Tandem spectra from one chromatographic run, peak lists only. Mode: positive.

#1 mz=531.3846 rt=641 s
529.3782 27
531.3876 999

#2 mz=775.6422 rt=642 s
773.6511 77
775.6421 999

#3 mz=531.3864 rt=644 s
529.3602 29
531.3849 999

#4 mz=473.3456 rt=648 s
473.3469 999

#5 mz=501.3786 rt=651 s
499.3657 45
501.3758 999

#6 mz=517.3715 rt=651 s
515.3425 79
515.4438 53
517.3703 999

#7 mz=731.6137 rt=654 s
475.3748 128
476.3751 72
729.4263 56
729.5147 55
729.5975 412
731.6216 999

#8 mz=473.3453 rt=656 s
181.0848 42
473.3450 999

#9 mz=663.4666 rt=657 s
193.0869 31
661.3910 42
663.4664 999

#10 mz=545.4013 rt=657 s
543.3903 67
543.4358 39
545.4030 999

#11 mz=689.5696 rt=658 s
197.0764 56
350.3452 46
393.1589 46
505.4124 44
687.3320 52
687.4274 63
689.5710 999

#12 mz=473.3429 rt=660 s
470.4637 44
471.3276 43
473.3450 999

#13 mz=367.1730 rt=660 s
181.0844 630
209.0750 680
223.0927 789
235.1237 586
237.1065 999
277.1378 637
305.1712 586
311.1800 550
365.1945 803

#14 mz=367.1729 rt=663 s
181.0839 960
193.0826 952
209.0834 999
237.1022 627
307.1573 720
307.2238 588
347.1703 991

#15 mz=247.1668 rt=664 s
148.0870 999
149.0895 79
165.1146 421
167.9952 210
168.9978 72
189.1142 134

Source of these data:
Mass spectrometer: maXis
Study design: Synthetic mixtures of acyl esters were made by esterification with fatty acids of different chain lengths and analysed by LC-MS/MS to create reference MS/MS spectra. These spectra support reverse metabolomics searches of public data. No biological comparison is designed.
Run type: standard
Method: LC-MS/MS, maXis Q-ToF, positive mode
Material: synthetic acyl ester mixture with fatty acid C16:0
Dataset: Synthetic mixtures of acyl esters
